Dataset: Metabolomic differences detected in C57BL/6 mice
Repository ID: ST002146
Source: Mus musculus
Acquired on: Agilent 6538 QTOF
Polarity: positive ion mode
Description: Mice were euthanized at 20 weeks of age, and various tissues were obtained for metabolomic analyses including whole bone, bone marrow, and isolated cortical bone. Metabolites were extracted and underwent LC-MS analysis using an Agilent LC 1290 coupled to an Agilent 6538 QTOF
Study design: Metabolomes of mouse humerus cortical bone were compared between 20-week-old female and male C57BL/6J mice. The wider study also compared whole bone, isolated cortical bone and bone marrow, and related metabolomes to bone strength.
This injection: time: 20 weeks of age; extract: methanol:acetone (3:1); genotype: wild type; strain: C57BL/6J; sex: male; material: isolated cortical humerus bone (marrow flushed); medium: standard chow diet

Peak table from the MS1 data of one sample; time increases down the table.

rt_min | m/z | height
2.77 | 554.364 | 3.4e3
2.77 | 111.036 | 2.8e3
2.77 | 645.062 | 2.4e3
2.77 | 295.063 | 2.3e3
2.77 | 556.831 | 1.9e3
2.77 | 257.069 | 1.6e3
2.77 | 603.822 | 1.5e3
2.79 | 545.287 | 6.3e3
2.79 | 539.052 | 5.2e3
2.79 | 583.285 | 4.4e3
2.79 | 599.259 | 4.2e3
2.79 | 422.982 | 3.4e3
2.79 | 629.086 | 3.3e3
2.79 | 497.044 | 3.0e3
2.79 | 562.855 | 2.6e3
2.79 | 1051.609 | 2.2e3
2.79 | 561.033 | 2.0e3
2.79 | 624.029 | 1.9e3
2.79 | 787.109 | 1.6e3
2.79 | 713.047 | 1.3e3
2.79 | 1035.627 | 1.2e3
2.82 | 339.022 | 8.2e3
2.82 | 269.083 | 6.6e3
2.82 | 572.017 | 4.5e3
2.82 | 556.044 | 4.1e3
2.82 | 644.117 | 3.5e3
2.82 | 570.346 | 3.4e3
2.82 | 714.060 | 2.9e3
2.82 | 730.030 | 2.8e3
2.82 | 450.082 | 2.7e3
2.82 | 562.863 | 2.6e3
2.82 | 439.973 | 2.4e3
2.82 | 577.010 | 2.4e3
2.82 | 236.932 | 2.0e3
2.82 | 761.129 | 1.9e3
2.82 | 429.970 | 1.9e3
2.82 | 607.040 | 1.7e3
2.82 | 656.988 | 1.6e3
2.82 | 392.013 | 1.6e3
2.82 | 493.051 | 1.4e3
2.82 | 661.981 | 1.3e3
2.82 | 534.998 | 1.3e3
2.82 | 545.003 | 1.2e3
2.84 | 519.823 | 8.5e3
2.84 | 1037.586 | 7.9e3
2.84 | 437.350 | 7.5e3
2.84 | 537.164 | 7.4e3
2.84 | 527.815 | 7.4e3
2.84 | 619.078 | 7.3e3
2.84 | 487.038 | 7.0e3
2.84 | 1021.614 | 4.1e3
2.84 | 376.039 | 3.3e3
2.84 | 551.828 | 3.2e3
2.84 | 512.082 | 3.1e3
2.84 | 688.084 | 2.9e3
2.84 | 704.058 | 2.9e3
2.84 | 472.066 | 2.9e3
2.84 | 548.337 | 2.7e3
2.84 | 461.307 | 2.4e3
2.84 | 377.139 | 2.1e3
2.84 | 487.261 | 2.1e3
2.84 | 161.101 | 1.8e3
2.84 | 862.074 | 1.6e3
2.84 | 623.013 | 1.6e3
2.84 | 557.332 | 1.5e3
2.84 | 639.237 | 1.4e3
2.84 | 460.941 | 1.4e3
2.84 | 515.779 | 1.3e3
2.84 | 625.219 | 1.3e3
2.84 | 809.087 | 1.3e3
2.84 | 571.003 | 1.2e3
2.86 | 555.027 | 4.7e3
2.86 | 541.833 | 4.3e3
2.86 | 597.098 | 4.1e3
2.86 | 268.257 | 2.4e3
2.86 | 556.322 | 2.3e3
2.86 | 661.068 | 1.9e3
2.86 | 777.101 | 1.8e3
2.86 | 570.995 | 1.7e3
2.86 | 745.351 | 1.7e3
2.86 | 189.134 | 1.6e3
2.86 | 635.049 | 1.5e3
2.86 | 951.539 | 1.1e3
2.88 | 498.301 | 6.6e3
2.88 | 214.951 | 3.9e3
2.88 | 603.318 | 2.5e3
2.88 | 494.249 | 2.1e3
2.88 | 611.306 | 2.1e3
2.88 | 399.117 | 1.8e3
2.88 | 595.332 | 1.7e3
2.88 | 475.799 | 1.5e3
2.88 | 235.937 | 1.2e3
2.91 | 319.132 | 4.9e3
2.91 | 198.125 | 4.9e3
2.91 | 514.280 | 4.0e3
2.91 | 505.219 | 3.6e3
2.91 | 989.590 | 2.6e3
2.91 | 343.126 | 2.0e3
2.91 | 346.989 | 1.9e3
2.91 | 344.209 | 1.9e3
2.91 | 219.961 | 1.8e3
2.91 | 167.134 | 1.4e3
2.91 | 521.323 | 1.3e3
2.93 | 217.103 | 4.7e3
2.93 | 459.211 | 3.3e3
2.93 | 157.136 | 2.6e3
2.93 | 521.188 | 2.4e3
2.93 | 275.072 | 2.3e3
2.93 | 376.977 | 2.1e3
2.93 | 381.033 | 1.6e3
2.93 | 466.010 | 1.4e3
2.93 | 697.072 | 1.3e3
2.95 | 576.376 | 2.7e3
2.95 | 161.132 | 2.6e3
2.95 | 178.991 | 2.2e3
2.95 | 232.149 | 1.5e3
2.95 | 628.319 | 1.2e3
2.95 | 397.001 | 1.2e3
2.98 | 551.322 | 5.6e3
2.98 | 335.108 | 2.5e3
3.00 | 549.820 | 3.3e3
3.00 | 584.873 | 2.9e3
3.00 | 598.391 | 2.6e3
3.00 | 254.244 | 2.5e3
3.00 | 340.349 | 2.4e3
3.00 | 282.277 | 2.2e3
3.00 | 297.050 | 2.1e3
3.00 | 397.008 | 1.6e3
3.00 | 331.204 | 1.5e3
3.00 | 1095.628 | 1.4e3
3.00 | 542.838 | 1.3e3
3.00 | 597.336 | 1.3e3
3.00 | 512.160 | 1.2e3
3.00 | 521.315 | 1.1e3
3.02 | 371.159 | 7.3e3
3.02 | 567.294 | 6.8e3
3.02 | 260.050 | 5.0e3
3.02 | 592.357 | 3.9e3
3.02 | 216.944 | 3.0e3
3.02 | 213.144 | 2.5e3
3.02 | 570.355 | 2.4e3
3.02 | 534.138 | 2.0e3
3.02 | 384.107 | 1.9e3
3.02 | 495.123 | 1.8e3
3.02 | 509.778 | 1.6e3
3.04 | 379.127 | 9.0e3
3.04 | 561.288 | 7.2e3
3.04 | 198.121 | 4.4e3
3.04 | 387.133 | 4.1e3
3.04 | 1081.613 | 3.1e3
3.04 | 335.102 | 2.7e3
3.04 | 578.339 | 2.6e3
3.04 | 606.877 | 2.2e3
3.04 | 563.845 | 1.9e3
3.04 | 182.113 | 1.9e3
3.04 | 168.097 | 1.6e3
3.04 | 1065.643 | 1.3e3
3.04 | 180.142 | 1.1e3
3.07 | 147.087 | 6.2e3
3.07 | 262.196 | 5.9e3
3.07 | 336.064 | 5.5e3
3.07 | 357.143 | 5.2e3
3.07 | 346.012 | 4.2e3
3.07 | 459.270 | 4.1e3
3.07 | 643.288 | 3.8e3
3.07 | 549.828 | 3.7e3
3.07 | 373.118 | 2.8e3
3.07 | 505.336 | 2.8e3
3.07 | 625.333 | 2.3e3
3.07 | 240.230 | 2.0e3
3.07 | 633.315 | 1.4e3
3.07 | 395.983 | 1.1e3
3.09 | 169.032 | 4.9e3
3.09 | 503.235 | 2.8e3
3.09 | 338.958 | 2.3e3
3.09 | 270.975 | 2.1e3
3.09 | 361.983 | 1.9e3
3.09 | 268.958 | 1.6e3
3.09 | 289.155 | 1.6e3
3.09 | 482.964 | 1.3e3
3.11 | 536.286 | 5.8e3
3.11 | 520.815 | 3.9e3
3.11 | 320.090 | 3.1e3
3.11 | 188.026 | 1.4e3
3.11 | 223.036 | 1.2e3
3.13 | 549.241 | 6.3e3
3.13 | 295.033 | 6.0e3
3.13 | 363.016 | 5.1e3
3.13 | 284.930 | 1.5e3
3.13 | 454.913 | 1.2e3
3.16 | 135.001 | 5.5e3
3.16 | 565.217 | 4.6e3
3.16 | 318.940 | 3.6e3
3.16 | 213.139 | 2.5e3
3.16 | 296.289 | 2.1e3
3.16 | 113.050 | 2.0e3
3.16 | 386.921 | 2.0e3
3.16 | 402.899 | 1.2e3
3.18 | 354.938 | 2.4e3
3.18 | 480.963 | 2.2e3
3.18 | 671.337 | 1.8e3
3.18 | 563.853 | 1.6e3
3.18 | 514.864 | 1.6e3
3.20 | 164.139 | 4.6e3
3.20 | 200.064 | 4.0e3
3.20 | 606.380 | 3.6e3
3.20 | 521.252 | 2.5e3
3.20 | 532.981 | 1.5e3
3.20 | 267.995 | 1.3e3
3.20 | 684.931 | 1.3e3
3.23 | 112.895 | 5.3e3
3.23 | 103.092 | 4.8e3
3.23 | 614.371 | 3.9e3
3.23 | 101.058 | 3.1e3
3.23 | 573.332 | 2.9e3
3.23 | 163.125 | 2.5e3
3.23 | 257.108 | 2.5e3
3.23 | 324.234 | 2.3e3
3.23 | 346.996 | 2.0e3
3.23 | 480.971 | 1.9e3
3.23 | 310.303 | 1.8e3
3.23 | 652.983 | 1.4e3
3.23 | 424.027 | 1.4e3
3.25 | 250.950 | 8.1e3
3.25 | 581.321 | 6.4e3
3.25 | 464.997 | 5.3e3
3.25 | 589.812 | 4.3e3
3.25 | 266.925 | 4.0e3
3.25 | 592.865 | 2.5e3
3.25 | 583.805 | 2.3e3
3.25 | 334.911 | 2.3e3
3.25 | 142.119 | 2.2e3
3.25 | 321.123 | 1.7e3
3.25 | 424.163 | 1.7e3
3.25 | 283.049 | 1.6e3
3.25 | 450.023 | 1.3e3
3.25 | 548.956 | 1.1e3
3.25 | 190.155 | 1.1e3
3.27 | 150.972 | 3.8e3
3.27 | 600.349 | 3.5e3
3.27 | 378.992 | 3.1e3
3.27 | 286.947 | 2.8e3
3.27 | 240.224 | 2.1e3
3.27 | 178.154 | 1.7e3
3.27 | 668.952 | 1.4e3
3.27 | 439.185 | 1.2e3
3.29 | 687.309 | 3.1e3
3.29 | 655.331 | 1.8e3
3.29 | 600.971 | 1.7e3
3.29 | 242.277 | 1.7e3
3.32 | 558.301 | 7.4e3
3.32 | 318.933 | 2.7e3
3.32 | 559.806 | 2.6e3
3.32 | 228.970 | 2.5e3
3.32 | 282.271 | 2.1e3
3.32 | 270.975 | 2.1e3
3.32 | 563.845 | 1.6e3
3.32 | 637.383 | 1.4e3
3.34 | 550.318 | 9.1e3
3.34 | 548.353 | 6.9e3
3.34 | 542.829 | 3.3e3
3.34 | 547.832 | 2.2e3
3.34 | 149.110 | 1.8e3
3.34 | 615.820 | 1.7e3
3.36 | 593.263 | 8.2e3
3.36 | 541.833 | 3.2e3
3.36 | 272.931 | 1.5e3
3.36 | 395.983 | 1.3e3
3.36 | 304.025 | 1.2e3
3.36 | 121.964 | 1.1e3
3.38 | 609.244 | 8.1e3
3.38 | 216.918 | 4.4e3
3.38 | 144.977 | 3.6e3
3.38 | 311.008 | 3.4e3
3.38 | 605.310 | 3.0e3
3.38 | 549.828 | 2.0e3
3.38 | 490.907 | 1.3e3
3.41 | 139.910 | 8.5e3
3.41 | 131.959 | 4.9e3
3.41 | 104.958 | 4.5e3
3.41 | 243.936 | 2.8e3
3.41 | 588.343 | 2.7e3
3.41 | 625.211 | 2.4e3
3.41 | 616.165 | 1.8e3
3.41 | 620.402 | 1.7e3
3.41 | 302.923 | 1.6e3
3.41 | 503.297 | 1.5e3
3.41 | 310.303 | 1.3e3
3.43 | 544.816 | 7.8e3
3.43 | 104.954 | 5.3e3
3.43 | 176.141 | 5.2e3
3.43 | 628.389 | 4.7e3
3.43 | 151.126 | 4.4e3
3.43 | 322.053 | 4.0e3
3.43 | 305.148 | 3.4e3
3.43 | 275.886 | 2.5e3
3.43 | 244.921 | 2.2e3
3.43 | 767.764 | 1.8e3
3.43 | 928.730 | 1.6e3
3.43 | 331.204 | 1.5e3
3.45 | 553.308 | 5.8e3
3.45 | 611.323 | 4.8e3
3.45 | 636.374 | 4.2e3
3.45 | 166.945 | 2.9e3
3.45 | 656.792 | 2.8e3
3.45 | 624.837 | 2.4e3
3.45 | 480.003 | 2.4e3
3.45 | 658.888 | 2.2e3
3.45 | 818.770 | 2.0e3
3.45 | 291.858 | 1.8e3
3.45 | 192.010 | 1.4e3
3.45 | 248.998 | 1.3e3
3.45 | 494.806 | 1.3e3
3.45 | 562.789 | 1.1e3
3.45 | 521.831 | 1.1e3
3.48 | 306.078 | 8.9e3
3.48 | 328.059 | 8.0e3
3.48 | 190.908 | 6.3e3
3.48 | 603.335 | 5.3e3
3.48 | 622.362 | 3.4e3
3.48 | 213.139 | 2.4e3
3.48 | 326.883 | 2.2e3
3.48 | 683.803 | 2.1e3
3.48 | 119.123 | 1.7e3
3.48 | 599.846 | 1.6e3
3.50 | 344.029 | 7.4e3
3.50 | 446.879 | 5.2e3
3.50 | 588.841 | 3.3e3
3.50 | 111.088 | 3.2e3
3.50 | 682.794 | 2.3e3
3.50 | 479.843 | 2.2e3
3.50 | 288.050 | 2.0e3
3.50 | 240.230 | 1.6e3
3.50 | 246.087 | 1.5e3
3.50 | 342.856 | 1.5e3
3.50 | 1106.682 | 1.3e3
3.50 | 904.751 | 1.3e3
3.52 | 233.024 | 5.7e3
3.52 | 124.920 | 4.4e3
3.52 | 259.909 | 3.9e3
3.52 | 410.840 | 3.6e3
3.52 | 360.008 | 3.5e3
3.52 | 368.871 | 3.0e3
3.52 | 625.350 | 2.8e3
3.52 | 724.778 | 2.7e3
3.52 | 463.866 | 2.0e3
3.52 | 469.184 | 1.9e3
3.52 | 464.030 | 1.7e3
3.52 | 630.780 | 1.6e3
3.52 | 276.869 | 1.5e3
3.52 | 411.855 | 1.3e3
3.52 | 189.134 | 1.3e3
3.52 | 912.762 | 1.3e3
3.52 | 437.190 | 1.3e3
3.54 | 580.315 | 8.8e3
3.54 | 462.855 | 6.0e3
3.54 | 274.870 | 6.0e3
3.54 | 633.333 | 3.3e3
3.54 | 504.843 | 3.3e3
3.54 | 731.337 | 3.1e3
3.54 | 530.839 | 3.1e3
3.54 | 589.305 | 2.8e3
3.54 | 564.845 | 2.8e3
3.54 | 248.060 | 2.6e3
3.54 | 260.892 | 2.6e3
3.54 | 488.867 | 2.6e3
3.54 | 636.382 | 2.5e3
3.54 | 546.815 | 2.3e3
3.54 | 161.106 | 2.1e3
3.54 | 902.731 | 2.0e3
3.54 | 996.727 | 1.8e3
3.54 | 667.828 | 1.7e3
3.54 | 955.756 | 1.7e3
3.54 | 692.827 | 1.7e3
3.54 | 677.343 | 1.7e3
3.54 | 876.728 | 1.4e3
3.54 | 854.799 | 1.4e3
3.54 | 1090.704 | 1.3e3
3.54 | 760.812 | 1.3e3
3.54 | 741.767 | 1.2e3
3.54 | 426.351 | 1.2e3
3.54 | 202.175 | 1.2e3
3.54 | 540.878 | 1.2e3
3.54 | 783.746 | 1.2e3
3.57 | 106.948 | 8.6e3
3.57 | 582.806 | 8.5e3
3.57 | 653.267 | 8.0e3
3.57 | 394.869 | 5.9e3
3.57 | 174.934 | 5.2e3
3.57 | 217.051 | 4.6e3
3.57 | 478.830 | 4.4e3
3.57 | 734.802 | 4.2e3
3.57 | 658.389 | 3.9e3
3.57 | 750.783 | 3.0e3
3.57 | 556.856 | 3.0e3
3.57 | 886.750 | 2.9e3
3.57 | 644.373 | 2.8e3
3.57 | 133.956 | 2.7e3
3.57 | 766.752 | 2.5e3
3.57 | 802.788 | 2.4e3
